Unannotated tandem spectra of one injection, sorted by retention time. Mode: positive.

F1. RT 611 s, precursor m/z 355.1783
123.0131 6
182.0677 5
188.9855 6
223.0737 7
237.0901 5
295.1024 6
295.1374 11
353.1433 13
353.1807 11
355.1783 100

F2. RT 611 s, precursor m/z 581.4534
307.1911 7
325.2029 100
326.2072 21
579.4376 5
581.4518 38

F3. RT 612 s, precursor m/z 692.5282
374.2940 12
438.2978 44
439.3013 9
558.4880 11
628.5265 28
629.5414 13
689.4918 11
689.5349 25
690.5365 11
692.5259 100

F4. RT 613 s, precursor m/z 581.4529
307.1915 11
323.1871 15
324.1894 5
325.2032 100
326.2080 31
327.2207 7
578.5845 6
579.4381 37
579.5901 6
581.4530 61

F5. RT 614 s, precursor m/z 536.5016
250.2377 9
256.2466 4
262.2386 100
263.2412 19
280.2501 16

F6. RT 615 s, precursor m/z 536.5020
250.2387 9
256.2484 4
262.2380 100
263.2430 22
280.2500 19
282.2652 4

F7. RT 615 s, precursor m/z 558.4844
123.0140 13
194.1046 11
209.0592 10
301.1983 13
303.2184 83
304.2224 13
501.3849 8
555.4348 26
556.4406 24
558.4847 100

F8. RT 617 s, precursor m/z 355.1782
101.0425 7
123.0121 7
163.0520 6
209.0582 7
223.0748 8
295.1396 7
309.1572 8
353.1458 10
353.1827 13
355.1785 100

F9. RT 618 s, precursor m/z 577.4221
183.0965 13
321.1709 66
322.1764 14
323.1860 32
325.1998 22
574.4583 13
574.4958 15
575.3785 19
575.4280 38
577.4244 100

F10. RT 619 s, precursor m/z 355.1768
97.0325 8
123.0133 7
163.0498 7
181.0619 9
197.0572 8
209.0578 10
235.1117 8
295.1349 15
353.1794 12
355.1790 100

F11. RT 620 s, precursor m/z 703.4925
299.1867 2
416.3093 2
447.2451 17
448.2478 7
449.2551 3
553.4553 4
555.4391 4
556.4429 3
701.5332 5
703.4923 100

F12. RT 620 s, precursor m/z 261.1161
107.0536 13
121.0743 9
209.8810 7
210.8712 5
261.1158 100

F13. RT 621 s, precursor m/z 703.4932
299.1860 2
347.2470 2
393.1955 2
430.3374 1
447.2469 15
448.2483 5
449.2556 1
555.4374 5
556.4369 2
703.4932 100

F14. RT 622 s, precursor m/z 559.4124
119.0569 2
133.0744 3
143.0591 2
303.2164 2
307.1948 3
556.4360 2
557.2968 2
557.4147 4
557.4464 5
559.4116 100

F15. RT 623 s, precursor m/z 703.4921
299.1882 2
347.2461 2
393.1975 2
447.2456 18
448.2492 6
449.2599 3
555.4366 7
556.4395 2
701.5303 2
703.4923 100

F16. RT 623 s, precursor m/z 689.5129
403.2396 4
433.2661 21
434.2707 7
436.2820 3
627.4982 5
686.4447 9
686.5133 6
687.5158 19
687.5807 5
689.5131 100

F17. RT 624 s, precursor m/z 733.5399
137.0330 4
377.2018 5
383.3573 7
449.2625 17
450.2697 6
451.2759 50
452.2804 13
633.4826 5
731.5540 4
733.5406 100

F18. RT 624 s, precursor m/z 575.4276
253.0883 4
289.1249 4
307.1407 4
317.2079 7
323.1860 10
463.2974 20
464.3106 8
572.5020 9
573.4825 45
575.4263 100

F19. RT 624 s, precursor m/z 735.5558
449.2603 2
451.2771 24
452.2796 6
453.2831 1
733.5407 10
735.5562 100

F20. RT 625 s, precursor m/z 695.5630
137.0331 100
153.1067 21
175.0562 14
177.0696 31
189.0717 39
203.0888 13
411.2871 31
412.2866 25
692.5359 20
693.5284 27

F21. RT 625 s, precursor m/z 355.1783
123.0142 8
179.0818 7
187.0134 7
209.0606 8
222.0714 8
223.0755 12
295.1391 8
353.1513 12
353.1797 15
355.1777 100

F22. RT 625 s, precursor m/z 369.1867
107.0568 28
121.0748 32
179.0451 33
179.0800 32
181.0602 45
183.0401 45
223.0775 51
237.0928 100
367.1688 48
367.1948 73

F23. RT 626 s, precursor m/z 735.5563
149.1038 3
165.0682 3
383.3625 4
384.3607 4
451.2776 34
452.2832 7
732.5731 3
732.6157 6
733.5389 16
735.5553 100

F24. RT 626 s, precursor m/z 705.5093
447.2456 5
449.2605 100
450.2643 34
451.2665 6
703.4941 14
705.5051 6

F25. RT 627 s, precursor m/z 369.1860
137.0299 43
179.0443 70
195.0786 47
197.0590 64
223.0775 100
233.0560 44
237.0928 71
295.1375 63
367.1573 44
367.1999 88

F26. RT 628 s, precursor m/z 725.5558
469.3086 38
470.3115 15
495.2652 5
551.3290 4
607.3918 6
685.4358 25
686.4421 10
723.5315 5
723.5906 5
725.5555 100

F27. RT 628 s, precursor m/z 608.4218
123.0147 6
351.1832 39
352.1852 7
353.2007 13
354.2053 9
355.2155 12
605.4166 12
605.5099 6
606.4440 8
608.4214 100

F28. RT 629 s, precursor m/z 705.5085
172.9963 22
447.2467 51
449.2587 100
450.2634 29
495.2599 31
551.3259 26
702.5710 23
703.4933 59
703.5927 23
705.5112 27

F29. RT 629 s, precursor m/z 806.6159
184.0521 1
496.3193 1
806.6155 100

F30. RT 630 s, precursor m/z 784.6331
259.2279 18
276.2551 100
277.2579 21
294.2666 14
328.3096 19
424.3720 20
586.5558 34
587.5574 19
604.5665 21
766.6234 14

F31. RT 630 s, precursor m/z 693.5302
317.2422 1
411.2635 5
436.2776 1
438.3043 1
630.5465 1
690.5466 1
691.3860 1
691.4495 2
691.4952 2
693.5293 100

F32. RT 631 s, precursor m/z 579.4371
323.1872 100
324.1911 23
325.1983 5
577.4267 5
579.4366 45

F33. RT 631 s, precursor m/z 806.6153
135.0897 1
179.0457 1
196.0534 1
235.1171 1
389.3036 1
496.3256 1
802.6375 1
803.5977 2
804.6884 1
806.6161 100

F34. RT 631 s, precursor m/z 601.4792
255.1940 1
285.2066 3
343.2132 2
345.2308 13
346.2316 3
541.4577 16
542.4608 6
543.4648 2
599.4628 6
601.4792 100

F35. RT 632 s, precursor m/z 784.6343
259.2274 21
276.2551 100
277.2519 13
294.2664 19
328.3140 17
424.3734 11
586.5577 32
587.5589 22
604.5621 16
781.5888 22

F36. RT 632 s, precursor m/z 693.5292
152.0432 4
374.2989 8
434.2619 4
438.2946 12
630.5419 24
631.5424 8
690.5211 5
691.4482 5
691.4974 8
693.5306 100

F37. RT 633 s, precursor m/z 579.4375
323.1873 100
324.1905 22
579.4374 35

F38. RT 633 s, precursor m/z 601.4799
255.1940 3
301.2032 2
343.2155 2
345.2311 12
346.2350 2
541.4595 17
542.4597 7
599.4648 7
599.5333 2
601.4793 100

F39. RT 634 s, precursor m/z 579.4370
323.1866 100
324.1917 22
325.2005 18
579.4391 64

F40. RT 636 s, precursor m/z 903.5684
537.2489 21
538.2559 41
565.2441 38
566.2471 14
607.2548 21
625.2654 95
626.2689 41
885.5584 26
886.5614 16
903.5683 100

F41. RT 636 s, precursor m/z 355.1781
161.0753 5
179.0829 5
181.0619 5
209.0597 8
223.0747 12
337.1629 5
353.1611 9
353.2104 7
355.1792 100

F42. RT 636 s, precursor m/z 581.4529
323.1871 42
324.1902 6
325.2024 100
326.2063 21
327.2159 6
578.5867 6
579.2761 5
579.4383 69
581.4512 63

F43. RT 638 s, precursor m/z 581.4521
123.0131 8
282.2668 6
323.1875 55
324.1948 8
325.2031 100
326.2064 26
578.5850 10
579.2874 11
579.4350 40
581.4498 65

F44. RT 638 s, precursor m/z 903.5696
537.2487 19
538.2599 34
565.2463 33
581.2780 20
607.2471 21
625.2672 100
626.2698 35
885.5515 23
886.5603 20
903.5705 81

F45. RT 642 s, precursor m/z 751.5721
323.1886 3
347.2095 1
361.2628 2
469.3092 3
694.5424 5
695.5403 2
748.6323 3
749.5146 2
749.5629 2
751.5717 100

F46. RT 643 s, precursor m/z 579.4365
119.0571 5
181.0629 6
237.0925 6
282.2654 5
299.2938 6
323.1873 100
324.1911 19
324.3543 5
325.2022 9
579.4343 13

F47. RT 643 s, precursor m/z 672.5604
108.0164 20
334.2995 9
352.3115 100
353.3163 29
398.2980 5
416.3121 41
417.3122 9
669.5718 5

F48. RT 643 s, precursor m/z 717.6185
108.0174 28
323.1868 5
334.2991 4
352.3117 100
353.3142 30
398.2994 9
416.3131 98
417.3156 28
418.3169 9

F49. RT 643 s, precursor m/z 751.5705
237.0899 4
347.2093 4
361.2658 7
438.2867 3
694.5402 25
695.5420 12
748.6198 7
749.5616 6
749.6482 4
751.5700 100

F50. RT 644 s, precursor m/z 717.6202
108.0171 23
352.3119 100
353.3169 23
398.3001 8
416.3139 74
417.3158 24
418.3082 6
714.5267 6
715.5441 5
715.5751 5

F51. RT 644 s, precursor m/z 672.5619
108.0171 29
334.3040 5
352.3121 100
353.3143 24
398.3027 4
416.3134 30
417.3135 12
422.2988 5
669.5789 5

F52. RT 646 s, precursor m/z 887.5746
531.2425 10
559.2342 7
591.2607 100
592.2620 33
608.2594 13
609.2700 41
610.2748 19
869.5628 12
885.5619 11
887.5729 30

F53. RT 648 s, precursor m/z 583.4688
282.2659 14
284.2815 20
327.2187 44
546.5272 16
564.5333 28
565.5319 15
566.5502 16
581.2784 11
581.4559 16
583.4690 100

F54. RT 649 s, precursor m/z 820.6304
184.0537 1
613.5599 1
753.5355 1
754.5561 1
759.5270 1
760.5349 1
817.6494 1
818.6019 1
818.7036 1
820.6309 100

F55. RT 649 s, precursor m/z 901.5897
538.2557 11
565.2446 13
591.2588 100
592.2622 30
623.2896 29
624.2886 19
625.2659 48
626.2647 17
885.5595 17
901.5855 20

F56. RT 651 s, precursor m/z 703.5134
322.1503 2
479.2548 5
495.2659 2
591.3845 15
592.3915 6
593.3864 2
700.5444 2
701.5152 2
701.6115 2
703.5135 100

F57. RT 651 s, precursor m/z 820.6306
184.0518 3
587.5181 2
635.5399 3
759.5302 6
760.5350 4
817.6093 3
817.6907 3
818.6080 5
818.6920 4
820.6287 100

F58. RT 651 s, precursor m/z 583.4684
282.2649 17
300.2780 17
327.2189 100
328.2210 23
564.5304 8
566.5457 19
580.6382 13
581.2823 12
581.4492 15
583.4676 100

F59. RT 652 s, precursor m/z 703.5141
147.0902 2
286.1316 2
369.1934 2
409.3827 2
479.2576 3
591.3865 14
592.3905 8
700.5493 2
701.5605 3
703.5141 100

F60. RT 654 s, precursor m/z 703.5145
409.3715 2
479.2622 5
495.2639 2
591.3871 14
592.3876 6
700.5428 2
701.4349 2
701.5311 3
701.5717 4
703.5132 100

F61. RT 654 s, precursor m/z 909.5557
537.2247 23
538.2286 9
555.2341 22
581.2180 16
587.2598 10
613.2415 16
631.2527 100
632.2565 41
633.2607 7
909.5555 81

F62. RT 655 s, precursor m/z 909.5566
537.2256 27
538.2283 10
555.2344 21
581.2118 14
587.2639 12
613.2419 16
631.2527 100
632.2565 40
633.2584 9
909.5547 74

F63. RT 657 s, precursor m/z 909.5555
537.2249 31
538.2245 13
555.2373 30
556.2357 9
581.2170 18
587.2650 14
613.2413 21
631.2535 100
632.2557 49
909.5549 85

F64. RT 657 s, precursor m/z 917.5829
552.2694 10
579.2589 27
580.2655 14
607.2509 24
608.2531 10
639.2816 57
640.2844 27
885.5565 36
886.5605 29
917.5820 100

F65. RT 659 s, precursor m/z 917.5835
552.2714 12
565.2452 16
579.2590 40
580.2639 23
607.2545 28
639.2819 76
640.2849 28
885.5569 45
886.5594 30
917.5850 100

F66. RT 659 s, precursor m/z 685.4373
683.5934 1
685.4363 100

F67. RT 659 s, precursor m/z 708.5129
439.1972 14
495.2619 81
496.2651 28
551.3267 100
552.3301 39
607.3915 94
608.3946 42
609.3966 12
663.4547 76
664.4576 36

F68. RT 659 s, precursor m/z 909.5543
537.2273 18
555.2378 14
556.2368 14
581.2150 18
587.2609 13
613.2443 19
614.2512 8
631.2516 100
632.2569 29
909.5541 95

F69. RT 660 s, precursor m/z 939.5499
555.1831 13
601.2291 100
602.2316 48
603.2287 25
629.2252 36
630.2278 23
631.2189 10
660.2427 11
661.2448 12
939.5526 12

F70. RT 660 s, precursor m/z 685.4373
685.4373 100

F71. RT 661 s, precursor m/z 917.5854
565.2458 17
579.2584 42
606.2484 21
607.2581 16
639.2828 74
640.2862 33
685.4383 16
885.5593 37
886.5620 28
917.5860 100

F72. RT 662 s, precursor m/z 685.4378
685.4376 100

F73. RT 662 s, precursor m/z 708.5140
439.1988 17
495.2630 90
496.2665 29
551.3271 100
552.3309 38
607.3909 98
608.3943 42
663.4549 79
664.4586 39
665.4620 8

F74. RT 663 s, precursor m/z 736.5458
74.0609 100
75.0646 11
481.3634 8
564.4606 9
669.5489 13
672.5538 10
733.4969 7
733.5573 8
734.5754 8
736.5529 36

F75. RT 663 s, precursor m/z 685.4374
685.4374 100

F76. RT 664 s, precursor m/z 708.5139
439.1979 20
495.2623 89
496.2658 26
551.3266 100
552.3311 41
607.3902 99
608.3943 44
609.3959 10
663.4537 79
664.4585 37

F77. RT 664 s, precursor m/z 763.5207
101.0394 100
102.0961 10
196.0753 5
760.6440 20
761.6484 17

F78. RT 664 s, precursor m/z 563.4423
307.1902 11
309.2041 8
560.3813 7
560.5195 100
561.2658 6
561.3479 9
561.3950 9
561.4412 9
561.5241 33
563.4398 71

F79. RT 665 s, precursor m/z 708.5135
439.1967 17
495.2614 86
496.2657 24
551.3274 100
552.3310 38
553.3309 7
607.3914 90
608.3941 35
663.4551 62
664.4565 35

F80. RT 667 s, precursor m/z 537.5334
281.2834 13
282.2667 100
283.2697 23
299.2941 18
300.2982 5

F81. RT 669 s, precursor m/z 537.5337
281.2826 16
282.2666 100
283.2695 25
299.2951 19

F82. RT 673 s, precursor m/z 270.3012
84.0521 2
102.0981 3
147.0950 3
158.1663 3
184.1843 5
186.1997 37
215.1562 3
226.2361 10
227.2430 3
270.3016 100

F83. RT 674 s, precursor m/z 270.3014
100.0809 2
102.0964 6
143.0583 2
147.0936 2
184.1868 2
186.1995 27
226.2350 11
227.2424 2
230.1217 4
270.3020 100

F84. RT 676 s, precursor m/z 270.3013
86.0293 2
100.0755 2
102.0952 2
114.0994 3
170.1712 2
186.2004 37
187.2054 3
226.2341 10
254.2335 3
270.3010 100

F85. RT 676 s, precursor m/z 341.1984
157.0797 5
197.0594 8
209.0626 7
236.0810 6
339.1208 6
339.1501 7
339.1804 17
341.2018 100

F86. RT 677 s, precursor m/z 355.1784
90.9409 8
109.0345 6
121.0759 7
137.0684 6
181.0603 13
197.0588 12
209.0654 9
295.1420 7
353.1661 18
355.1791 100

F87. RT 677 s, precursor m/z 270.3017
83.0529 3
102.0974 5
114.0989 3
186.2007 27
203.0450 2
204.0458 5
226.2361 7
230.1243 2
254.2343 2
270.3013 100

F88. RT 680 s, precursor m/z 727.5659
319.1767 73
320.1810 15
321.1839 3
685.4373 51
686.4395 19
687.4423 6
727.5643 100

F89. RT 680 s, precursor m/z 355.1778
123.0137 7
160.9944 5
163.0526 6
217.0565 6
218.9814 5
223.0736 9
295.1420 5
353.1448 9
353.1863 12
355.1773 100

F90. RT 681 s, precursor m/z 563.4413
119.0564 6
133.0728 4
161.0707 4
307.1900 16
309.2041 3
560.5170 41
561.3440 6
561.3904 10
561.5205 10
563.4410 100

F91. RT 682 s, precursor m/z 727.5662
319.1767 83
320.1814 15
349.1901 4
425.2053 3
685.4368 59
686.4424 30
687.4425 5
725.5793 4
727.5660 100

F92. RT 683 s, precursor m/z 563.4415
119.0549 3
133.0737 2
159.0939 2
267.1946 2
307.1918 4
560.5178 24
561.3578 3
561.3964 4
561.5222 5
563.4424 100

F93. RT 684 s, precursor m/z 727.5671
319.1764 70
320.1804 14
349.1892 19
685.4373 99
686.4401 49
687.4410 11
688.4432 6
724.5818 6
725.5977 8
727.5654 100

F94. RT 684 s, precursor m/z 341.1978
150.0734 6
181.0624 7
183.0428 8
209.0573 14
235.1095 5
273.1185 6
280.2528 6
339.1224 9
339.1888 17
341.1983 100

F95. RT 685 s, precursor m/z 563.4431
115.0479 4
119.0576 5
307.1922 6
560.5178 57
561.2444 4
561.2817 4
561.3568 9
561.4011 13
561.5266 12
563.4445 100

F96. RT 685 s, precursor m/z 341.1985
139.0466 7
159.0924 9
181.0570 7
186.1983 6
195.0785 6
205.0225 10
209.0633 10
227.0105 8
339.1804 26
341.1993 100

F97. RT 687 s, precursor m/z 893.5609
539.2384 100
540.2424 44
541.2422 7
615.2581 23
616.2607 9
893.5594 32

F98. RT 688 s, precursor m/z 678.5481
331.2520 1
358.2991 10
359.3051 3
376.3054 1
422.3015 34
423.3031 7
614.5483 29
615.5535 11
616.5573 2
678.5474 100

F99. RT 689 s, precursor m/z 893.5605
539.2394 100
540.2428 38
541.2438 7
615.2568 24
616.2618 9
893.5635 28

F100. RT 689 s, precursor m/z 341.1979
146.9730 6
183.0922 8
193.0592 5
197.0547 6
204.0433 10
209.0606 20
339.1870 19
341.1976 100

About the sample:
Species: Sarcophyton glaucum
Mass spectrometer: maXis
Preparation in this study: Dried coral extracted with dichloromethane-methanol (1:1); reverse phase C18 LC, ESI positive, maXis QTOF; technical replicates and duplicate injections; internal standard added.
Setting: West Channel
Method: C18 reverse phase, ESI positive, maXis
Material: soft coral crude extract
Strain: S. glaucum clade F
Latitude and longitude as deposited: 7.54 N, 134.47 E
Extract: dichloromethane-methanol (1:1)
Data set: Sarcophyton coral samples from Palau
Accession: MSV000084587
